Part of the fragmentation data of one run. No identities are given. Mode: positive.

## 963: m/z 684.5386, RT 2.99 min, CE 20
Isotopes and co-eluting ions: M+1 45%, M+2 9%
107.0884;7% 109.1044;8% 135.1163;4% 147.1187;8% 149.1365;9% 151.1039;16% 177.1219;9% 227.1289;13% 229.1459;7% 269.1760;21% 277.2193;10% 295.2379;4% 337.2733;45% 338.2705;4% 338.2871;5% 351.2536;5% 491.3736;5% 531.4019;100% 531.4202;35% 532.3742;7% 532.4033;41% 533.4055;9% 613.4354;8% 613.4806;13% 614.4865;8% 631.4895;10% 632.4919;6% 632.5160;7%

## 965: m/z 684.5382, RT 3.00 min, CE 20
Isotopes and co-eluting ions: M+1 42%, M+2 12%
109.1037;3% 121.1013;4% 133.1075;4% 135.1122;4% 149.1210;8% 149.1334;5% 171.1296;3% 195.1386;5% 227.1248;10% 229.1414;4% 269.1768;14% 277.2172;10% 327.2464;5% 337.2614;11% 337.2753;24% 338.2720;5% 351.2437;3% 491.3836;3% 492.3639;3% 531.4001;100% 532.4086;31% 533.4092;6% 613.4644;5% 613.4930;7% 614.4847;5% 631.4894;15% 632.4753;4% 684.5415;3%

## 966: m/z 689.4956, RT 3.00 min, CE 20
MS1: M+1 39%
121.0737;1% 173.1119;1% 186.0406;1% 202.1272;1% 233.1494;1% 240.2516;1% 314.2955;1% 320.1449;1% 337.2698;2% 353.2118;1% 353.2276;1% 373.0814;1% 377.2757;1% 502.3966;1% 533.4182;1% 570.1874;1% 574.4576;2% 575.5022;1% 689.4930;100%

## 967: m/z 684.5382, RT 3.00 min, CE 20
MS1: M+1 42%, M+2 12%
107.0886;4% 109.1022;7% 119.0830;4% 121.1036;4% 133.1002;4% 135.1167;3% 149.1358;5% 159.1173;4% 161.1332;4% 227.1235;3% 227.1374;4% 269.1754;15% 277.2128;8% 295.2296;7% 337.2722;38% 338.2676;5% 338.2844;3% 351.2520;6% 491.3712;12% 531.3448;4% 531.4022;100% 532.4069;39% 533.4066;9% 613.4774;14% 613.5085;4% 614.4855;6% 631.4920;11% 632.4942;8%

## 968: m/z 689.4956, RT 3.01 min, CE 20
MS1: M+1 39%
156.1090;1% 223.1566;1% 239.2375;1% 263.2408;1% 272.2006;2% 339.2714;1% 353.2260;1% 381.0882;1% 409.2592;2% 563.7447;1% 575.4989;1% 689.4946;100%

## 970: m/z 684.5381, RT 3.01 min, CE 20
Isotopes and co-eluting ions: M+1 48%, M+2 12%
109.1029;8% 111.0813;4% 121.1037;5% 149.1323;6% 155.1078;4% 161.1352;4% 165.1282;4% 171.1059;4% 195.1370;4% 227.1276;16% 229.1468;9% 267.1664;5% 269.1760;15% 277.2149;9% 295.2238;5% 337.2734;40% 338.2747;6% 351.2524;10% 491.3721;25% 492.3729;11% 531.4023;100% 531.5502;5% 532.4040;25% 532.4241;11% 533.3758;5% 613.4846;14% 614.4884;8% 631.4848;17%

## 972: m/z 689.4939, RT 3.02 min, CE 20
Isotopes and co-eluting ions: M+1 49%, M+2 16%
109.1020;1% 164.1213;1% 264.2364;1% 316.1981;1% 353.2358;3% 486.2783;2% 524.4476;1% 531.3521;1% 554.7191;1% 575.4951;2% 576.0479;1% 576.4971;1% 672.4783;1% 680.9120;1% 689.4951;100%

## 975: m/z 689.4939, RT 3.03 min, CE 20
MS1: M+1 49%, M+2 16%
167.1425;1% 353.2142;1% 353.2411;1% 381.2705;1% 383.6870;1% 409.2614;2% 575.4988;1% 576.4593;3% 590.3955;1% 590.4219;1% 598.3261;1% 671.5057;1% 689.4935;100%

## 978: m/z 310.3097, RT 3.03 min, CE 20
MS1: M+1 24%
100.1111;31% 107.0840;57% 109.0997;30% 111.0808;36% 111.1215;67% 114.0918;33% 114.1335;39% 121.1024;40% 122.1029;34% 125.0992;42% 125.1084;34% 142.1214;46% 149.1303;51% 159.1512;100% 167.1004;30% 175.1051;66% 177.1114;30% 182.1531;42% 187.0743;40% 193.1189;28% 217.1244;30% 234.1125;45% 276.2796;27%

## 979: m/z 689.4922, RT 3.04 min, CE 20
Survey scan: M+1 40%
105.0698;1% 133.0996;1% 162.0954;1% 175.1115;1% 184.0739;1% 193.1299;1% 264.2426;1% 278.2196;1% 278.9789;1% 282.3323;1% 291.2829;1% 337.2625;1% 339.2992;1% 351.1915;1% 351.2288;1% 353.2350;1% 381.2825;1% 409.2464;4% 409.2712;1% 491.3529;1% 496.3022;1% 506.4322;2% 531.3333;1% 575.5099;1% 576.4974;1% 589.4769;1% 687.4568;2% 689.4931;100%

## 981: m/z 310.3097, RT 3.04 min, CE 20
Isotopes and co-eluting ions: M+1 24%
100.0695;30% 107.0909;61% 109.1048;48% 111.0769;41% 111.1144;22% 124.0785;23% 125.0922;37% 128.1104;22% 137.1360;40% 142.1251;100% 149.1351;24% 163.1449;22% 163.1527;35% 165.1598;55% 173.0975;68% 185.1392;48% 205.1851;43%

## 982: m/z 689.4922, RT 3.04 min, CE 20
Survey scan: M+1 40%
164.1158;1% 227.1311;1% 270.1888;1% 278.9531;1% 313.2751;1% 332.2930;1% 344.0904;1% 353.2426;1% 354.2455;1% 359.2108;1% 381.3148;1% 409.0966;1% 409.2652;2% 411.2410;1% 456.7741;1% 509.2875;1% 571.4158;1% 573.4236;1% 575.5150;3% 587.6602;2% 641.7025;1% 687.4564;1% 689.4935;100%

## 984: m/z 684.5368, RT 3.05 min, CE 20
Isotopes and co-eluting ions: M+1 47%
107.0826;6% 109.1046;9% 112.0873;4% 133.1024;5% 147.1178;6% 149.1343;13% 155.1087;7% 227.1261;19% 229.1337;7% 229.1464;18% 269.1632;5% 269.1830;6% 277.2093;10% 337.2568;25% 337.2750;33% 338.2733;13% 339.2869;7% 351.2521;8% 491.3710;100% 492.3785;25% 513.3621;5% 531.3966;50% 531.4195;39% 532.3970;16% 557.4291;6% 613.4745;36% 614.4825;15% 631.4819;18%

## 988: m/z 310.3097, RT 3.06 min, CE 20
101.0595;35% 105.0650;39% 107.0829;53% 113.0931;39% 121.1007;37% 123.0834;100% 123.1209;94% 149.1319;35% 159.1126;37% 166.9807;45% 219.1088;39% 237.1508;39%

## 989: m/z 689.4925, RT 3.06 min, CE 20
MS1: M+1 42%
167.0900;1% 263.2393;2% 337.2731;1% 351.2141;2% 381.2787;2% 394.3275;1% 409.2473;3% 493.3764;1% 557.7512;2% 575.4993;4% 576.5098;2% 590.4980;1% 593.4451;3% 594.4489;1% 601.0668;2% 689.5004;100%

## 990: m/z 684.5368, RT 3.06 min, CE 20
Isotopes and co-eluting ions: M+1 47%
109.1000;11% 111.0781;9% 123.1155;8% 227.1340;15% 229.1436;37% 263.2355;8% 269.1810;12% 275.1900;10% 277.2173;12% 337.2643;33% 337.2823;22% 339.2823;20% 339.2987;15% 340.2907;11% 351.2321;25% 351.2473;12% 352.2314;30% 491.3685;100% 492.3728;35% 492.5549;10% 493.3754;20% 531.3911;31% 531.4153;23% 532.4098;12% 533.4225;12% 573.4505;16% 613.5088;32% 631.4979;14%

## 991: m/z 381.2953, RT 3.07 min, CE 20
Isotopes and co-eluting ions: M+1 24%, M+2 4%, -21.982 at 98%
109.1049;39% 111.1127;28% 123.1179;31% 145.0990;36% 147.1118;44% 151.1114;38% 152.9987;55% 157.0975;31% 161.1237;31% 170.9885;38% 183.1150;28% 193.1299;31% 202.1766;34% 203.0770;100% 207.1764;39% 208.0940;67% 227.1742;53% 263.1738;41% 321.1951;72% 321.2225;31% 365.3185;50%

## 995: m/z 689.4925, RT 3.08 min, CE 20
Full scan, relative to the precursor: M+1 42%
155.0101;5% 178.1266;2% 213.8477;21% 245.2401;3% 312.9698;4% 313.2607;2% 323.2689;2% 338.2700;2% 339.3019;2% 351.2043;5% 351.2227;6% 352.2202;3% 409.2520;2% 413.8711;3% 436.1805;2% 490.8929;4% 560.4232;8% 575.4843;4% 575.6487;4% 576.3867;3% 576.4947;2% 577.5130;2% 581.4347;2% 689.4935;100%

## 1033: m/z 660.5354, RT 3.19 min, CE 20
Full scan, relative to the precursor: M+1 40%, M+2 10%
133.1027;5% 135.1165;7% 149.0891;14% 149.1303;6% 159.1205;5% 179.1001;4% 227.1184;7% 227.1340;10% 229.1400;5% 229.1488;7% 259.1974;5% 269.1802;9% 275.2036;9% 277.2164;9% 313.2500;8% 313.2710;25% 313.2847;18% 314.2727;17% 337.2515;9% 467.3533;10% 467.3751;42% 468.3841;7% 507.4009;100% 508.3827;5% 508.4112;16% 589.4673;7% 589.4927;6% 607.4884;31%

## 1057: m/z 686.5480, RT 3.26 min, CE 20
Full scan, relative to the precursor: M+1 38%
110.1051;14% 127.1103;10% 133.0875;13% 133.1028;18% 149.1305;9% 155.1120;17% 163.1310;11% 195.1331;16% 227.1280;24% 227.1484;8% 269.1786;28% 270.1732;10% 277.2148;30% 333.2478;11% 339.2843;56% 340.2819;11% 340.2939;11% 351.2506;16% 423.3423;12% 493.3899;56% 494.3722;21% 533.4111;100% 533.4335;82% 534.4158;55% 534.4390;16% 615.4934;23% 633.5173;24% 634.4853;22%

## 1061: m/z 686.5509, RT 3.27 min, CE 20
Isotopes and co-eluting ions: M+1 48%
109.0987;13% 135.1204;24% 136.1161;8% 149.1357;14% 155.1092;15% 166.1623;8% 207.1378;10% 227.1359;12% 229.1374;36% 269.1756;20% 277.2271;11% 278.2189;12% 339.2926;85% 340.2910;21% 437.3583;10% 493.3789;64% 493.4004;79% 494.3830;33% 494.4297;8% 495.4082;10% 533.4111;100% 533.4385;57% 534.4281;48% 535.4149;9% 615.5023;15% 616.4952;12% 633.5138;55% 634.5149;10%

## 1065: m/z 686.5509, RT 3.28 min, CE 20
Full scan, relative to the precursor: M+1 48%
107.0853;23% 135.1181;16% 155.1056;29% 195.1400;9% 229.1394;43% 277.2276;12% 324.2549;17% 327.2025;13% 339.2902;100% 339.3142;16% 351.2154;11% 351.2521;9% 493.3885;71% 494.3791;11% 494.4005;27% 495.3959;17% 533.3975;28% 533.4266;52% 534.4135;54% 535.4181;12% 535.4486;28% 537.4122;12% 573.4771;10% 614.4566;25% 615.4658;39% 616.5076;9% 633.5033;19% 634.5018;17%

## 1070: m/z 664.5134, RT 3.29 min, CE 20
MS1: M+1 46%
109.0994;11% 119.0877;19% 121.0984;11% 131.0828;20% 133.1004;30% 145.0985;18% 147.1184;15% 149.1292;12% 151.1418;11% 159.1137;18% 161.1354;25% 185.1303;19% 187.1404;48% 219.1781;17% 247.2071;11% 257.1830;14% 258.2043;11% 267.1178;11% 275.1994;27% 335.2600;18% 337.2725;100% 338.2717;17% 351.2545;21% 356.2984;13% 538.4235;10% 611.4639;40% 613.4588;17% 629.4745;13%

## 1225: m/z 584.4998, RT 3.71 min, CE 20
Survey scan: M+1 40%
107.0875;3% 109.1028;6% 119.0764;16% 123.1189;3% 123.9350;8% 133.0969;4% 135.0774;4% 149.1286;8% 151.1461;3% 177.1194;14% 185.1420;6% 187.1445;5% 217.2006;3% 261.2226;6% 280.2385;7% 304.2655;100% 305.2694;24% 306.2609;12% 306.2827;35% 308.2908;10% 322.2626;12% 322.2849;4% 324.2703;4% 324.2867;6% 326.3029;3% 341.2193;3% 567.5165;5% 584.4929;6%

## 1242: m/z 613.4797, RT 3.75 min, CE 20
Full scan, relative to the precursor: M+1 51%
107.0837;18% 108.0871;19% 109.0967;24% 119.0906;30% 123.1091;33% 129.0592;19% 131.0917;25% 133.1037;43% 149.1417;26% 161.1298;37% 162.9263;21% 171.1205;37% 175.1440;27% 177.1550;17% 203.1082;21% 219.2105;27% 227.1827;17% 255.2173;36% 329.3346;29% 337.2632;40% 337.2814;100% 371.3305;21% 387.3328;29% 485.4112;28% 494.4229;31% 503.3965;24% 517.4306;29% 523.4435;17%

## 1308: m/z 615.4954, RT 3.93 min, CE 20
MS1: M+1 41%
107.0871;7% 119.0821;7% 119.0908;7% 121.1059;18% 131.0818;14% 135.1206;23% 137.1337;6% 146.1017;6% 147.1159;13% 159.1113;15% 161.1392;9% 163.1445;23% 172.1276;9% 198.1342;6% 259.1970;9% 259.2072;8% 259.2395;7% 261.2336;6% 315.2230;7% 337.2531;6% 337.2811;6% 339.2754;6% 339.2962;13% 421.3427;9% 523.4397;7% 597.4825;16% 598.4902;11% 615.4990;100%

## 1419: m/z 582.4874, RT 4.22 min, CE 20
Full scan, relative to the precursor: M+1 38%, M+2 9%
107.0844;2% 163.0902;2% 214.1748;2% 261.2185;2% 302.2461;2% 304.2602;100% 305.2684;18% 306.2684;5% 322.2732;17%

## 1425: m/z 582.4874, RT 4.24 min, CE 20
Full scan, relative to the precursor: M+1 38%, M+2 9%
123.1178;3% 145.1013;3% 151.1492;2% 161.1422;2% 172.1257;2% 173.1306;3% 189.1506;4% 195.1563;3% 234.9850;3% 261.2193;4% 304.2626;100% 305.2643;16% 305.2798;7% 306.2830;2% 322.2742;12% 323.2692;3% 364.2964;5% 549.5201;3%

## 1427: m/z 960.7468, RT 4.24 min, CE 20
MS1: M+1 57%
108.0949;15% 159.1178;36% 277.1639;25% 337.2719;59% 339.2648;80% 339.2864;100% 340.2997;24% 491.3663;27% 499.4003;16% 530.3729;28% 531.4019;37% 545.3715;14% 601.4888;18% 601.5168;87% 601.5389;35% 602.5074;25% 602.5416;21% 613.4656;59% 613.4979;51% 614.4731;35% 620.5345;33% 627.4588;17% 785.5822;14% 807.6035;27% 825.6328;15% 907.7262;16% 908.7054;22% 909.7037;28%

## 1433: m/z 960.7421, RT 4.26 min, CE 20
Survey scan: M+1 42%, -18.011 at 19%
145.0466;12% 151.1465;16% 161.1293;17% 261.2237;16% 337.2718;86% 339.2910;100% 340.2859;16% 349.2187;17% 351.2520;14% 461.3089;19% 489.3582;15% 531.4117;13% 545.3809;14% 595.4631;14% 601.5068;65% 601.5352;32% 601.6787;36% 602.5308;39% 613.4557;47% 613.4852;57% 614.4857;18% 615.4896;35% 619.5215;40% 627.4492;19% 629.4780;14% 793.6213;12% 820.5691;20% 908.6989;12%

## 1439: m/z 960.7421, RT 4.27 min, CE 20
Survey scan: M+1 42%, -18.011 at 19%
161.1269;12% 259.1997;14% 277.2147;45% 337.2747;75% 338.2700;26% 339.2903;88% 507.3754;14% 531.3947;18% 531.4211;14% 545.4091;15% 600.5041;51% 601.5112;100% 602.5095;20% 602.5415;22% 611.4581;18% 613.4777;43% 614.4843;20% 615.4922;13% 615.5214;21% 619.5168;16% 619.5424;17% 620.5334;15% 629.4857;19% 631.5019;15% 855.6918;51% 891.6884;15% 905.6368;15% 908.7047;13%

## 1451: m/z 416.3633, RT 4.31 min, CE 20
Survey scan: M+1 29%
107.0539;2% 122.0727;7% 123.0847;10% 149.0309;18% 150.0603;10% 150.0701;25% 151.0757;100% 152.0847;19% 164.0780;3% 167.1017;2% 191.1019;15% 191.1108;12% 416.3637;32%

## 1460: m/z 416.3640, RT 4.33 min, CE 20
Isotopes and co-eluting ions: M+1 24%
109.1289;9% 117.0734;8% 121.0128;12% 129.0495;8% 135.0764;11% 137.0597;25% 146.1036;8% 149.0025;27% 149.0169;38% 149.0252;18% 149.0439;9% 150.0706;20% 151.0756;100% 151.0857;44% 152.0788;26% 152.0868;33% 153.0829;9% 165.0844;8% 178.0871;8% 183.1186;11% 190.1035;8% 191.1064;33% 192.1047;11% 192.1136;9% 207.1298;15% 374.3262;9% 416.3665;21%

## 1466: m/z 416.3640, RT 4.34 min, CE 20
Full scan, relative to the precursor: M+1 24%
107.0508;12% 111.1184;15% 129.0531;8% 147.0621;10% 149.0127;10% 149.0233;43% 150.0703;18% 151.0735;100% 153.0582;11% 163.0722;8% 163.1508;8% 164.0881;8% 191.0990;8% 205.1208;8% 309.1210;8% 416.3583;24%

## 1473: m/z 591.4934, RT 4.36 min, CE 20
102.0893;4% 109.1039;8% 111.0450;5% 135.1136;4% 135.1208;10% 147.1201;5% 151.1483;7% 152.1518;4% 153.1279;6% 159.1254;4% 161.1282;3% 163.1513;4% 165.1263;3% 167.1099;7% 195.1337;7% 239.2354;4% 279.2295;12% 306.2902;4% 313.2660;8% 335.2540;4% 342.1247;11% 343.2842;7% 499.4607;4% 573.5068;7% 591.4894;100%

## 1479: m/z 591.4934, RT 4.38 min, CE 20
109.1054;46% 117.0729;28% 127.1084;11% 131.0868;7% 137.1350;8% 138.0963;8% 139.1118;9% 147.1205;19% 149.1270;7% 150.1371;9% 165.1670;100% 191.1501;8% 201.1730;9% 261.2191;13% 262.2286;11% 279.2244;21% 313.2675;19% 314.2743;12% 353.2575;16% 574.4844;10% 574.5121;9% 591.4845;39%

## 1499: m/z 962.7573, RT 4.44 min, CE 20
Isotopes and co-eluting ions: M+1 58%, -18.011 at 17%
243.2049;30% 261.2168;26% 277.2199;21% 279.2268;17% 492.3739;53% 507.3651;22% 511.3774;30% 531.3888;100% 531.4165;28% 532.4088;28% 533.4167;38% 546.3367;21% 547.3945;47% 547.4136;18% 548.3766;28% 613.4802;37% 615.4891;75% 615.5204;24% 616.4885;38% 616.5190;18% 629.4644;17% 629.5157;36% 647.4736;38% 648.4788;27% 787.6072;17% 791.6254;19% 909.7189;31% 912.7562;22%

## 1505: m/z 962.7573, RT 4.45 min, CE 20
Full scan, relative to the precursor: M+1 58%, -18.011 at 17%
163.1497;9% 277.2140;21% 489.3521;17% 491.3653;24% 491.3946;9% 493.3904;16% 507.3741;11% 531.3867;18% 531.4130;21% 532.3881;11% 533.3928;14% 547.3694;17% 547.4034;33% 548.4387;9% 598.5046;11% 613.4730;19% 615.4937;100% 616.4889;39% 616.5164;13% 617.5017;11% 629.4784;15% 630.4982;13% 633.4849;9% 648.4783;13% 770.5873;28% 809.6139;34% 811.6146;10% 827.6517;21%

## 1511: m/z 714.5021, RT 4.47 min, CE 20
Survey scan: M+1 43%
109.0911;6% 109.1017;4% 123.1191;4% 137.1235;5% 263.2292;2% 264.2384;2% 575.3499;2% 576.5110;2% 597.4935;4% 598.5070;2% 599.4969;100% 600.5013;47% 601.5118;20% 604.5408;2% 612.9928;4%

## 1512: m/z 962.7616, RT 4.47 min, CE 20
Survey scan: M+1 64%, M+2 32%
155.0971;22% 245.2302;23% 259.2130;26% 277.2148;32% 339.2823;20% 353.2647;22% 491.3655;53% 493.3832;34% 506.3370;30% 507.3640;83% 531.3849;22% 531.4155;37% 532.3958;56% 547.4035;45% 559.4752;32% 612.4680;33% 613.4826;21% 615.4873;100% 615.5131;91% 616.4863;50% 629.4877;42% 631.4984;22% 645.4297;45% 647.4941;25% 787.5936;40% 828.6295;49% 891.7096;20% 909.7424;21%

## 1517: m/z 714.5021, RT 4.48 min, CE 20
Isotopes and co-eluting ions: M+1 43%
107.0838;2% 109.1036;5% 119.0872;3% 121.1005;3% 137.1348;3% 149.1339;2% 155.0116;4% 155.0216;3% 177.1172;5% 203.1833;3% 245.2178;5% 263.2430;10% 337.2711;6% 337.3812;2% 543.4792;5% 597.4920;4% 598.4689;5% 598.5001;6% 599.4335;3% 599.5025;100% 600.5071;37% 601.5132;17% 602.5207;5%

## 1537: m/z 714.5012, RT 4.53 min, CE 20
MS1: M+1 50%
107.0797;4% 109.1030;2% 121.1000;4% 123.1122;8% 123.1250;3% 135.1164;3% 137.1328;7% 147.1153;2% 149.1389;4% 155.0088;5% 207.1710;5% 263.2325;4% 263.2440;8% 337.2592;7% 337.2815;4% 597.5057;4% 598.4464;4% 598.4969;7% 599.4983;100% 600.5056;48% 601.4877;5% 601.5191;19% 602.5229;4%

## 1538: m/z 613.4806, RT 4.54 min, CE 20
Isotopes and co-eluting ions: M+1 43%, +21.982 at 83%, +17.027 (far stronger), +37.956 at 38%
109.1029;100% 121.0985;24% 131.0735;30% 131.0864;27% 133.1041;36% 143.0910;46% 151.1499;77% 159.1086;69% 162.1337;42% 166.1783;27% 175.1475;22% 187.1544;28% 225.1537;21% 227.1787;94% 241.1921;29% 243.2091;36% 259.1989;53% 259.2131;21% 280.1498;23% 297.2204;71% 318.2438;47% 333.2397;60% 335.2667;33% 341.2919;24% 371.3150;23% 379.2347;23% 501.3808;24% 595.4492;64%

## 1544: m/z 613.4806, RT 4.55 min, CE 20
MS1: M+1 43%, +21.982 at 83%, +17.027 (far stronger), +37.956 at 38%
113.0770;11% 127.1440;13% 135.1132;14% 137.1279;8% 145.1075;19% 149.1357;22% 151.1395;9% 161.1428;11% 183.1239;17% 185.1279;12% 189.1624;10% 254.2477;8% 265.1490;9% 267.2226;18% 275.2322;10% 289.2479;11% 299.2346;21% 306.2646;14% 313.2785;9% 324.2720;10% 335.2479;8% 373.3309;9% 449.3461;9% 460.3538;11% 521.4653;8% 522.4445;17% 597.4548;9% 613.4715;100%

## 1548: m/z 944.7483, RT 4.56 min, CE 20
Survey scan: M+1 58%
133.1026;29% 261.2173;100% 277.2151;32% 337.2749;35% 369.2842;30% 510.3687;27% 597.4766;27% 599.4890;68% 610.4509;38% 611.4855;32% 612.4648;41% 612.4965;32% 613.4797;44% 614.4617;28% 629.4581;28% 777.5867;28% 777.6265;45% 778.6157;30% 791.6247;44% 792.6041;31% 873.7073;63% 874.6856;29% 890.6853;29% 891.6839;69% 891.7242;90% 892.6925;42% 892.7244;49% 909.7099;28%

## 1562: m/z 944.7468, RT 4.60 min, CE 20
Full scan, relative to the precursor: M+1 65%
121.1051;25% 151.1390;66% 257.2150;24% 259.2038;30% 261.2183;51% 263.2323;34% 337.2799;45% 341.2333;23% 483.3320;26% 490.3711;41% 597.4835;28% 599.4886;24% 611.4812;91% 615.5001;34% 768.5901;30% 777.5940;35% 778.6218;25% 779.5886;62% 791.6372;43% 792.6259;26% 873.7316;34% 891.2145;25% 891.6996;100% 892.6932;66% 892.7307;68% 893.7123;41% 909.6848;28% 910.7263;23%

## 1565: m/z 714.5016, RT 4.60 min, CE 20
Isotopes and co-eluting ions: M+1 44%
105.0644;3% 109.1021;5% 133.0987;3% 135.1171;4% 147.1147;3% 161.1318;3% 163.1408;4% 163.1620;2% 189.1654;4% 245.2254;3% 263.2294;8% 263.2462;4% 337.2640;3% 597.4291;2% 598.4917;7% 599.4965;100% 600.5059;39% 601.4803;5% 601.5162;14% 602.5014;3% 602.5291;4%

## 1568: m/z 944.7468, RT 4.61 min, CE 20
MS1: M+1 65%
173.1222;37% 259.1766;44% 297.2331;62% 367.3016;79% 511.3777;40% 521.4241;55% 531.3967;36% 533.3870;36% 594.4758;50% 597.4960;100% 599.5092;41% 609.4667;39% 611.4673;78% 613.4648;80% 629.4841;53% 777.5876;61% 789.5561;57% 791.6213;40% 873.6667;45% 873.7155;70% 874.6585;35% 874.7031;35% 891.6636;43% 891.6976;82% 892.7285;85% 907.7031;42% 909.7350;60% 910.7053;47%

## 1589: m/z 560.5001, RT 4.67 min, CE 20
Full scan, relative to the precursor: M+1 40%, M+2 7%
262.2205;2% 282.1876;3% 282.2780;100% 282.7779;2% 283.2730;12% 283.2885;7% 284.2642;3% 300.2870;19% 301.2876;2% 304.2631;16% 305.2429;3% 305.2684;4%

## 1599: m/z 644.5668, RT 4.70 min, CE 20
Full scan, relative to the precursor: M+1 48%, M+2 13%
109.0999;28% 119.0822;14% 123.1227;15% 131.0783;14% 135.1157;14% 306.1678;100% 306.2702;46% 306.2850;30% 307.2727;13% 307.2898;23% 308.2907;19% 325.2796;14% 329.2950;16% 335.2493;14% 348.8397;39% 566.5168;18% 586.5288;14% 627.4769;26%

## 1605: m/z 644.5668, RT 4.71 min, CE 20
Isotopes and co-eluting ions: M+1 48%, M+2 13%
105.0717;9% 123.1201;9% 132.0973;6% 141.1162;15% 161.1225;12% 263.2235;6% 277.2317;6% 306.2826;100% 307.2719;12% 307.2867;6% 308.2916;21% 324.2935;26% 325.2737;7% 325.2935;11% 326.3237;7% 356.2943;6%

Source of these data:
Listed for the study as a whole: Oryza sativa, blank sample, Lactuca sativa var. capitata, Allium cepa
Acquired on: Waters Xevo G2 Q-Tof
This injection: organism: Glycine max; tissue: seed
Dataset: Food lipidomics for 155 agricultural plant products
